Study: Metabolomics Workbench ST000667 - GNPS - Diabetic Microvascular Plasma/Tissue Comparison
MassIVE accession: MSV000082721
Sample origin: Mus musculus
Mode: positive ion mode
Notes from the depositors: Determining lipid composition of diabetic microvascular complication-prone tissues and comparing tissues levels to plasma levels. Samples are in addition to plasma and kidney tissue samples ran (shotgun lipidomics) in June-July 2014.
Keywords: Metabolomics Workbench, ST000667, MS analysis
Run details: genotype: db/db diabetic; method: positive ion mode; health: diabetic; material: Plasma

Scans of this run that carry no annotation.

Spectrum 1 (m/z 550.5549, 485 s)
550.554 [2198]
533.527 [8638]
533.456 [10000]
449.397 [657]
351.323 [311]
263.163 [1044]
179.106 [943]
57.072 [361]

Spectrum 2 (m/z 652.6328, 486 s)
635.601 [3462]
634.614 [2037]
617.611 [3927]
617.570 [2102]
617.549 [10000]
599.574 [1612]
575.497 [3113]
547.472 [1584]
379.285 [6558]
355.317 [8295]
355.282 [7021]
337.275 [8466]
237.102 [1621]
59.063 [4164]

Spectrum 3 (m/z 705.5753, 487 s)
705.573 [10000]
673.571 [72]
647.572 [204]
647.529 [106]
645.431 [124]
645.282 [142]
587.534 [114]
452.968 [89]
445.363 [177]
435.244 [145]
429.376 [282]
370.349 [84]
195.037 [253]
59.062 [1443]

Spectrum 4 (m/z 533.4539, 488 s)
533.454 [10000]
449.394 [760]
263.179 [291]
263.162 [1018]
179.104 [1731]
137.096 [210]
85.064 [55]
59.066 [184]
57.075 [68]
57.070 [177]

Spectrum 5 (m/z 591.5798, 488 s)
533.344 [10000]
530.998 [957]
449.008 [659]
448.986 [880]
445.365 [2489]
430.377 [1830]
429.374 [6408]
369.355 [1496]
59.064 [4876]

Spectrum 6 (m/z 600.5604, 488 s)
600.569 [4677]
583.529 [2883]
565.556 [1891]
565.520 [10000]
540.484 [1479]
415.247 [973]
369.360 [1223]
341.291 [588]
327.290 [4090]
313.279 [3198]
313.264 [563]
239.247 [1230]
89.060 [600]
59.065 [611]

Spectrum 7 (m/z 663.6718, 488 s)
663.669 [10000]
646.544 [4056]
628.535 [1782]
607.390 [4074]
551.326 [3251]
495.262 [3864]
439.195 [658]
383.138 [696]
362.279 [1227]
361.281 [652]
342.308 [6437]
341.305 [5466]
288.240 [1172]
59.063 [1429]

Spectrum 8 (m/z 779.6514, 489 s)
762.639 [1010]
762.616 [1243]
744.638 [3148]
744.615 [6796]
743.463 [920]
743.434 [1381]
726.601 [910]
719.508 [10000]
659.493 [1517]
659.469 [1444]
492.338 [936]
321.211 [2067]
195.035 [943]
59.063 [2615]

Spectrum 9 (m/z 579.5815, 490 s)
579.582 [10000]
561.565 [2176]
561.539 [2540]
561.521 [2176]
337.269 [6547]
253.253 [487]
253.090 [974]
123.118 [340]
59.065 [8740]

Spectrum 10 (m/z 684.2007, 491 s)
684.200 [10000]
429.086 [2759]
400.981 [221]
359.029 [272]
355.068 [1454]
341.017 [1859]
295.102 [202]
285.007 [96]
281.053 [309]
267.002 [221]
221.083 [482]
207.032 [165]
149.044 [101]
147.065 [111]

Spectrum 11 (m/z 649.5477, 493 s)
649.550 [10000]
632.599 [1085]
629.446 [1443]
552.454 [676]
547.453 [1682]
547.425 [336]
489.394 [636]
265.271 [937]
264.278 [351]
264.266 [468]
252.277 [228]
59.064 [2549]

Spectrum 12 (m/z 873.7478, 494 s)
815.694 [10000]
688.635 [334]
184.072 [1545]

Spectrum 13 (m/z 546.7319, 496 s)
529.457 [10000]
529.346 [644]
490.410 [1114]
487.448 [911]
473.397 [1731]
419.355 [358]
276.171 [3665]
261.147 [1613]
235.170 [767]
220.108 [1117]
219.173 [493]
219.101 [467]
203.104 [966]
161.096 [714]

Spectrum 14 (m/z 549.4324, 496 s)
532.478 [2256]
476.417 [9717]
475.413 [4111]
420.354 [10000]
419.351 [5400]
219.174 [718]
205.122 [688]
168.073 [1256]
167.070 [3865]
163.111 [1421]
150.063 [2661]
149.060 [7944]
108.053 [1001]
107.050 [3306]

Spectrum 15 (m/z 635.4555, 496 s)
635.462 [1808]
617.592 [381]
575.439 [2561]
553.456 [10000]

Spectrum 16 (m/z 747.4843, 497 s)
747.482 [7109]
553.458 [6611]
217.018 [10000]

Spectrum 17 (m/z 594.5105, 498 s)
594.506 [1412]
546.458 [532]
545.456 [952]
529.461 [10000]
501.471 [380]
473.398 [4539]
311.315 [589]
310.310 [671]
276.173 [544]
275.161 [311]
259.168 [713]
217.160 [940]
203.107 [3113]
161.096 [3779]

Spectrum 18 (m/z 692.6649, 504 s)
692.661 [10000]
675.659 [1123]
675.567 [358]
674.637 [224]
657.650 [1261]
632.439 [136]
632.167 [136]
627.298 [216]
577.513 [662]
529.462 [211]
473.396 [141]
370.362 [166]
369.344 [301]
59.062 [907]

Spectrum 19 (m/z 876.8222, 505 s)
823.795 [588]
818.726 [440]
818.692 [696]
817.601 [1007]
735.616 [1337]
691.648 [5219]
682.610 [770]
603.535 [6243]
577.515 [10000]
576.498 [492]
575.500 [630]
547.472 [509]
545.445 [494]
529.458 [884]

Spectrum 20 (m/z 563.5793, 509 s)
563.585 [2407]
546.459 [5927]
507.406 [3809]
490.464 [2246]
490.433 [10000]
490.413 [2246]
489.429 [6730]
434.378 [2114]
220.107 [2257]
209.112 [2201]
168.071 [3944]
167.068 [7555]
149.060 [5280]
57.071 [1915]

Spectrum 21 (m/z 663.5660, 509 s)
663.562 [10000]
646.657 [269]
607.410 [131]
607.380 [1143]
581.532 [192]
551.312 [733]
547.475 [540]
547.443 [1620]
495.263 [1263]
489.396 [234]
439.204 [583]
369.352 [305]
273.166 [175]
59.063 [1553]

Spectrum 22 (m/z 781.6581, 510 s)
781.663 [10000]
764.700 [509]
746.653 [398]
743.461 [1359]
722.484 [495]
721.592 [484]
721.566 [772]
721.531 [2472]
721.471 [618]
661.499 [1242]
619.525 [744]
587.547 [558]
321.219 [467]
59.062 [834]

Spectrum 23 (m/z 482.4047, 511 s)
465.388 [490]
465.365 [1962]
315.292 [404]
283.177 [10000]
133.087 [1443]
89.060 [1931]

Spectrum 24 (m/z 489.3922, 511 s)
431.128 [386]
431.109 [1223]
295.162 [346]
295.139 [1265]
253.088 [937]
237.081 [10000]
195.034 [4438]
116.969 [402]

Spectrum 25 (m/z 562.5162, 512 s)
562.520 [7402]
545.502 [525]
545.472 [743]
545.445 [384]
529.459 [909]
489.427 [10000]
433.366 [5469]
275.163 [819]
219.173 [585]
219.095 [649]
217.025 [436]
167.069 [2546]
149.058 [3811]
107.049 [1453]

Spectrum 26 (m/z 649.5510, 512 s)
631.620 [10000]
630.617 [460]
613.610 [997]
601.607 [313]
282.278 [432]
265.271 [1840]
264.268 [3115]

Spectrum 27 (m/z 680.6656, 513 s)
680.663 [10000]
678.468 [93]
663.453 [2957]
662.646 [116]
607.389 [984]
604.598 [378]
551.326 [711]
495.264 [621]
439.205 [92]
381.297 [196]
264.268 [99]
59.063 [1420]

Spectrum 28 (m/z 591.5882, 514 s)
574.558 [1144]
574.433 [1144]
573.559 [857]
533.347 [10000]
181.156 [321]
59.063 [1363]

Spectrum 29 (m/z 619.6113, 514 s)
619.617 [10000]
601.604 [502]
587.509 [744]
557.228 [483]
445.377 [647]
430.387 [1273]
429.368 [1453]
429.360 [848]
303.264 [712]
59.063 [3290]

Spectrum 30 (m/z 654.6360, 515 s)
654.634 [10000]
637.313 [1527]
636.637 [2542]
636.587 [235]
355.318 [88]
354.378 [175]
318.304 [249]
264.275 [1135]
95.084 [91]
59.060 [179]

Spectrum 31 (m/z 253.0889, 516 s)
253.088 [1553]
195.036 [10000]
152.990 [312]
134.980 [602]
116.968 [7920]
88.938 [373]
59.063 [4507]

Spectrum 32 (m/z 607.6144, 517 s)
607.615 [10000]
590.601 [1122]
589.597 [217]
589.543 [434]
413.262 [1573]
371.058 [717]
337.270 [984]
267.290 [146]
266.286 [364]
257.271 [215]
217.017 [1097]
208.110 [258]
128.957 [203]
59.063 [2756]

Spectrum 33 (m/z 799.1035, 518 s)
799.104 [1866]
605.073 [3035]
587.059 [376]
411.046 [10000]
217.017 [5820]
59.063 [465]

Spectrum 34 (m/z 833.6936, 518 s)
833.698 [10000]
830.921 [120]
816.679 [119]
798.668 [461]
773.548 [173]
773.438 [289]
671.646 [189]
604.547 [179]
602.528 [204]
576.494 [350]
575.502 [208]
430.375 [144]
195.036 [165]
59.063 [488]

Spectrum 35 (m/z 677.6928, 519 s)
677.689 [3217]
660.668 [626]
659.642 [894]
617.174 [3531]
595.536 [1529]
579.553 [586]
579.527 [3058]
558.172 [411]
548.454 [680]
547.444 [10000]
517.461 [633]
489.387 [1052]
237.107 [857]
59.063 [7264]

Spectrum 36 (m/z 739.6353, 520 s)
739.634 [10000]
722.579 [239]
722.556 [96]
722.495 [191]
704.710 [284]
704.554 [331]
679.521 [93]
581.535 [129]
370.345 [171]
369.351 [103]
217.026 [105]
195.037 [99]
181.000 [96]
59.062 [709]

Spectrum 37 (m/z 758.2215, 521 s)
758.217 [10000]
503.103 [1587]
429.086 [905]
415.034 [522]
359.028 [131]
355.070 [539]
341.017 [700]
326.961 [138]
299.062 [306]
295.099 [91]
281.050 [1396]
267.001 [92]
221.083 [331]
147.065 [135]

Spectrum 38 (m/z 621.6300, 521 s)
621.630 [10000]
604.604 [1968]
604.493 [151]
603.613 [1260]
563.519 [292]
556.269 [290]
526.227 [1130]
427.316 [509]
195.036 [401]
133.081 [142]
59.062 [3926]

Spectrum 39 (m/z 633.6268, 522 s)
633.624 [10000]
616.156 [337]
615.632 [405]
615.562 [253]
598.565 [299]
571.177 [244]
504.431 [321]
445.363 [1032]
430.374 [254]
429.378 [1288]
429.356 [296]
337.272 [225]
195.041 [199]
59.063 [2209]

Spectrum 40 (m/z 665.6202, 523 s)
658.616 [582]
648.673 [10000]
648.612 [1300]
648.547 [6321]
648.431 [1300]
647.662 [722]
647.627 [1877]
630.643 [570]
630.555 [1567]
630.522 [997]
369.348 [790]
297.149 [685]
195.030 [475]
59.063 [5536]

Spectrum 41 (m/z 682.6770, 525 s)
682.678 [10000]
665.626 [540]
665.462 [8389]
647.644 [799]
647.586 [2374]
609.423 [1808]
553.358 [615]
553.340 [984]
553.329 [902]
552.344 [656]
497.278 [2100]
496.261 [1399]
369.355 [1005]
59.062 [831]

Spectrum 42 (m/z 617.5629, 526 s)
617.564 [10000]
558.171 [554]
499.146 [295]
195.035 [231]
59.063 [2859]

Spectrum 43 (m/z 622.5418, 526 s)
622.538 [1583]
605.617 [704]
546.472 [568]
545.455 [1803]
529.461 [10000]
473.398 [4827]
276.173 [974]
275.160 [833]
261.152 [305]
259.169 [611]
219.106 [461]
217.158 [459]
203.106 [2842]
161.095 [3140]

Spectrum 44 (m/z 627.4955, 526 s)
627.493 [10000]
592.588 [607]
569.467 [1412]
569.443 [1295]
568.459 [668]
567.438 [1335]
513.394 [1694]
511.378 [956]
433.029 [648]
407.351 [629]
393.029 [494]
348.300 [2417]
243.134 [1388]
238.998 [1404]

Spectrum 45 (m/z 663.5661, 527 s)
663.562 [10000]
646.670 [911]
645.659 [447]
645.633 [275]
607.394 [1801]
581.496 [342]
581.481 [726]
551.331 [897]
551.310 [349]
495.265 [1866]
439.209 [779]
264.269 [203]
195.037 [331]
59.063 [2256]

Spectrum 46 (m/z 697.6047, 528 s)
697.611 [10000]
680.627 [119]
680.587 [317]
680.550 [529]
620.645 [151]
615.568 [339]
582.547 [679]
582.532 [287]
580.551 [146]
371.057 [117]
370.355 [1438]
369.352 [1022]
311.221 [89]
59.063 [1421]

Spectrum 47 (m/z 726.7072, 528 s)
726.699 [10000]
709.688 [933]
691.710 [491]
691.619 [512]
685.429 [1345]
668.618 [362]
658.607 [540]
648.893 [238]
495.444 [173]
468.350 [202]
453.356 [564]
425.328 [193]
371.358 [255]
59.063 [999]

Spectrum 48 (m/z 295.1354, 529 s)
237.083 [10000]
195.035 [9014]
152.991 [400]
134.978 [875]
116.968 [5728]

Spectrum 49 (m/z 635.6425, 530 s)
635.640 [10000]
633.602 [151]
618.643 [223]
618.615 [186]
618.522 [112]
617.622 [186]
600.536 [110]
555.460 [141]
553.458 [117]
441.297 [126]
435.439 [125]
431.379 [341]
237.081 [414]
59.062 [2505]

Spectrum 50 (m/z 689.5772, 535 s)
689.579 [10000]
629.637 [214]
629.305 [481]
627.537 [160]
627.298 [107]
616.199 [211]
607.514 [210]
607.284 [210]
453.088 [136]
407.309 [172]
259.063 [451]
217.012 [314]
165.159 [109]
59.063 [1920]

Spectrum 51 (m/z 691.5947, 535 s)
691.596 [10000]
674.631 [605]
674.247 [202]
635.454 [130]
604.512 [127]
576.501 [248]
547.445 [2037]
371.303 [199]
370.382 [349]
370.354 [1145]
369.352 [1085]
237.116 [199]
205.197 [148]
59.063 [1699]

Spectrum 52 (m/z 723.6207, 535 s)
723.624 [10000]
706.522 [3040]
706.497 [6626]
705.518 [321]
688.680 [317]
688.634 [238]
663.547 [337]
663.515 [234]
663.460 [389]
608.575 [1044]
580.372 [825]
323.216 [272]
217.018 [297]
59.063 [1781]

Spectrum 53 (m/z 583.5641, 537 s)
583.567 [3511]
566.588 [2257]
565.547 [3586]
565.524 [902]
565.081 [1052]
565.061 [1202]
523.262 [867]
463.057 [1088]
389.067 [4204]
371.082 [974]
371.053 [8921]
329.006 [917]
313.272 [2461]
195.034 [10000]

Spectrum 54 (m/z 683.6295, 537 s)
665.658 [10000]
648.596 [1017]
623.554 [2070]
578.514 [3693]
445.361 [1621]
438.362 [804]
410.336 [2332]
409.334 [2236]
384.318 [3521]
383.319 [1052]
383.303 [1097]
369.349 [974]
311.233 [840]
59.062 [3315]

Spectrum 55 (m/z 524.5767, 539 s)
524.580 [10000]
507.538 [2538]
507.514 [8157]
507.425 [5077]
195.035 [1574]
127.148 [318]
83.088 [1027]

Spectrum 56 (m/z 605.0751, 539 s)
605.083 [1719]
498.996 [390]
436.973 [365]
411.048 [9531]
217.017 [10000]

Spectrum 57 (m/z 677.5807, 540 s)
677.579 [10000]
675.420 [94]
617.178 [2004]
616.167 [118]
579.534 [213]
558.173 [103]
59.063 [2961]

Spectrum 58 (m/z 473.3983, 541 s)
279.090 [3105]
237.085 [10000]
203.106 [1879]
201.049 [650]
195.035 [9941]
161.097 [3992]
128.955 [521]
116.969 [1550]

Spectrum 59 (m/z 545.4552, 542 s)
545.454 [10000]
527.444 [485]
517.471 [192]
293.170 [777]
275.166 [1245]
257.152 [135]
247.166 [260]
233.151 [479]
229.158 [153]
219.103 [1231]
205.128 [97]
191.104 [292]
187.149 [185]
177.090 [246]

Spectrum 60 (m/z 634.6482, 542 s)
634.644 [10000]
632.619 [133]
617.668 [396]
617.633 [1035]
617.616 [2070]
617.183 [264]
616.662 [593]
616.649 [593]
616.628 [1251]
338.337 [293]
337.276 [487]
286.316 [404]
268.299 [552]
97.098 [157]

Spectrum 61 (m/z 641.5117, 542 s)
641.509 [10000]
568.448 [824]
565.082 [1798]
552.452 [809]
511.376 [3359]
421.372 [552]
389.062 [2401]
371.055 [3584]
348.299 [2064]
291.273 [388]
263.202 [352]
253.087 [1466]
243.133 [1373]
195.035 [3511]

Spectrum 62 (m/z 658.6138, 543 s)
593.368 [1274]
327.035 [1892]
311.048 [1383]
264.268 [2125]
230.246 [10000]
177.112 [348]
165.089 [1824]
121.093 [576]

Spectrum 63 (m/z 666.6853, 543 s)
664.457 [1214]
649.669 [10000]
649.611 [3199]
649.538 [2000]
648.664 [7594]
631.646 [1578]
631.590 [1183]
613.597 [1943]
551.503 [1105]
369.349 [4869]
369.336 [1206]
311.291 [1246]
237.110 [2417]
59.061 [2395]

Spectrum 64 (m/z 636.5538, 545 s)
636.552 [2360]
619.639 [2474]
618.625 [1086]
601.617 [1013]
546.462 [1203]
545.454 [5054]
529.462 [10000]
517.458 [1508]
473.395 [4663]
276.173 [1471]
275.160 [834]
219.101 [1598]
203.106 [3110]
161.096 [3220]

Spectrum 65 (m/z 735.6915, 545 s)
735.697 [5193]
718.710 [3026]
718.564 [1973]
675.570 [1913]
617.185 [10000]
617.151 [1585]
616.184 [2559]
615.523 [2191]
602.517 [4275]
546.464 [2065]
438.361 [1952]
437.358 [1540]
436.355 [5177]
59.063 [5583]

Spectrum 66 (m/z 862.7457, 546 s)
862.741 [8965]
845.714 [1154]
827.713 [10000]
809.708 [1116]
601.513 [733]
589.479 [687]
577.522 [583]
575.502 [1735]
573.489 [762]
571.465 [1768]
565.479 [933]
549.488 [1631]
547.467 [782]
545.467 [582]

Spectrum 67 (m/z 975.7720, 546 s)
975.776 [10000]
940.790 [60]
940.759 [53]
917.765 [109]
915.575 [72]
893.719 [1149]
781.716 [55]
781.615 [82]
411.041 [108]
195.037 [176]
59.062 [234]

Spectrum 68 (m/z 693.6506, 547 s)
693.645 [10000]
676.710 [1543]
676.684 [412]
676.635 [823]
675.632 [617]
630.656 [397]
578.516 [571]
573.270 [568]
383.327 [155]
360.337 [601]
255.151 [253]
59.063 [3560]

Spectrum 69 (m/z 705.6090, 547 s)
705.601 [10000]
688.690 [334]
688.669 [250]
645.459 [242]
645.030 [323]
623.574 [1378]
547.461 [149]
547.441 [707]
383.320 [249]
370.351 [826]
367.341 [122]
367.329 [457]
147.120 [77]
59.063 [953]

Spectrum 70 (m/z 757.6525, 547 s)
757.645 [10000]
755.155 [170]
740.675 [112]
739.708 [112]
699.519 [164]
699.487 [109]
697.543 [638]
697.512 [163]
697.456 [163]
675.643 [1205]
282.279 [104]
195.040 [385]
184.072 [112]
59.061 [318]

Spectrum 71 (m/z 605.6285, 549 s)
605.632 [4377]
563.480 [3132]
563.466 [545]
411.050 [7827]
217.020 [10000]
209.112 [1245]
195.030 [641]
59.070 [441]

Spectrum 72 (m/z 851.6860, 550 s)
851.687 [10000]
834.688 [681]
818.654 [582]
816.737 [826]
816.683 [354]
816.666 [306]
816.630 [520]
800.632 [545]
578.530 [1849]
577.529 [966]
552.503 [302]
551.499 [747]
549.480 [276]
59.061 [314]

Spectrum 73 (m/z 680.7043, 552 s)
680.696 [2334]
663.452 [10000]
645.655 [314]
607.388 [2563]
551.325 [2698]
495.263 [2086]
369.349 [673]
59.063 [439]

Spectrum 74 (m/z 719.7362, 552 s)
719.726 [10000]
702.721 [477]
702.693 [550]
702.666 [330]
701.698 [440]
701.669 [220]
684.661 [326]
637.586 [1815]
604.536 [306]
604.517 [340]
552.448 [97]
547.444 [2102]
489.394 [275]
59.063 [2221]

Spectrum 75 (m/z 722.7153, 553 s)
722.715 [10000]
705.711 [527]
705.673 [527]
705.485 [540]
704.680 [415]
687.725 [452]
687.654 [588]
607.551 [386]
603.545 [423]
451.209 [499]
449.356 [785]
425.360 [334]
423.352 [1073]
59.063 [1344]

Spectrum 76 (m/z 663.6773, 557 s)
646.670 [3797]
645.639 [2531]
640.632 [1260]
607.386 [9264]
551.328 [8236]
495.259 [10000]
439.204 [2609]
392.354 [329]
383.329 [9380]
383.147 [975]
360.352 [945]
195.034 [696]
59.064 [2132]

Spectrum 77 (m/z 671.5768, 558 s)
671.578 [10000]
654.626 [729]
636.603 [2476]
636.585 [1982]
398.382 [682]
369.352 [9780]
356.073 [323]
313.273 [605]
303.233 [779]
285.216 [577]
259.241 [826]
195.033 [318]
161.128 [698]
147.116 [538]

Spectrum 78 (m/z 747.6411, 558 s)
747.646 [5464]
687.629 [1086]
687.604 [579]
681.649 [307]
681.626 [823]
681.595 [538]
665.637 [759]
640.623 [10000]
638.554 [446]
362.277 [392]
360.351 [4700]
281.283 [980]
59.062 [533]

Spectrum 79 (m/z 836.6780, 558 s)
836.677 [10000]
819.700 [627]
819.656 [470]
776.588 [458]
621.484 [510]
591.492 [790]
577.519 [656]
563.462 [1564]
551.498 [517]
539.415 [534]
537.449 [685]
523.469 [842]
517.424 [953]
491.408 [1236]

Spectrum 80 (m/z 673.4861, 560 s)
638.612 [10000]
638.581 [1976]
358.342 [1984]

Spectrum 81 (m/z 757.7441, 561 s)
757.742 [10000]
739.653 [173]
699.525 [280]
697.594 [3928]
696.592 [530]
416.310 [281]
397.324 [253]
360.359 [201]
356.256 [279]
355.254 [883]
338.247 [773]
337.240 [1196]
195.036 [310]
100.114 [2482]

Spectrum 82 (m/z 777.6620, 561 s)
777.669 [10000]
760.790 [484]
760.748 [1392]
760.712 [363]
695.576 [695]
681.642 [573]
680.613 [1718]
530.486 [101]
530.464 [303]
478.386 [288]
356.088 [331]
355.069 [165]
195.035 [460]
59.063 [882]

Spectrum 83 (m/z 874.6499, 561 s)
874.644 [9575]
689.639 [412]
680.618 [10000]
217.017 [4795]

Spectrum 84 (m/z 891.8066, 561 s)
874.746 [322]
856.745 [10000]
838.734 [626]
602.522 [395]
600.506 [1353]
599.500 [581]
578.518 [1698]
577.514 [1043]
576.499 [546]
574.490 [1416]
573.486 [683]

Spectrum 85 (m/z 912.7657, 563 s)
912.757 [10000]
895.733 [1588]
877.724 [1339]
647.501 [153]
617.514 [193]
615.495 [2266]
613.482 [1204]
601.516 [1366]
599.502 [1078]
597.486 [330]
595.470 [210]
593.452 [237]
577.516 [273]
567.440 [267]

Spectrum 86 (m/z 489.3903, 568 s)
489.392 [2793]
431.112 [1268]
295.137 [2063]
253.087 [1054]
237.111 [1274]
237.083 [10000]
219.098 [613]
195.100 [419]
195.036 [4778]
179.102 [346]
177.093 [757]
165.050 [319]
134.979 [301]
116.968 [823]

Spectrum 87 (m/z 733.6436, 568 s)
733.645 [10000]
731.268 [90]
716.652 [89]
673.177 [96]
604.509 [116]
547.447 [2250]
517.464 [182]
489.391 [340]
369.349 [106]
365.215 [77]
237.111 [112]
219.099 [86]
177.087 [134]
59.063 [1249]

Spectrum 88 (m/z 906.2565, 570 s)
906.257 [10000]
889.237 [207]
870.773 [179]
870.742 [260]
503.106 [170]
429.088 [1528]
369.121 [143]
359.029 [143]
355.070 [1376]
341.019 [438]
295.102 [113]
281.052 [453]
221.083 [307]
59.062 [342]

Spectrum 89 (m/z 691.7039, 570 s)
691.706 [10000]
674.665 [1158]
673.505 [579]
656.643 [4580]
547.481 [1043]
530.456 [1073]
474.421 [850]
474.402 [607]
370.374 [322]
370.344 [643]
162.094 [284]
161.095 [733]
149.134 [272]
59.063 [2273]

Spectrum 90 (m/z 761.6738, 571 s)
761.671 [9064]
759.310 [1471]
759.145 [490]
744.711 [1296]
743.735 [971]
701.487 [629]
701.337 [629]
685.609 [10000]
679.637 [619]
505.433 [1068]
429.377 [615]
429.355 [615]
184.073 [2161]
59.064 [2639]

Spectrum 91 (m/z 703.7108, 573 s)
685.681 [3891]
667.680 [2558]
643.646 [2513]
625.344 [3714]
445.376 [4703]
429.369 [8722]
184.074 [8398]
59.064 [10000]
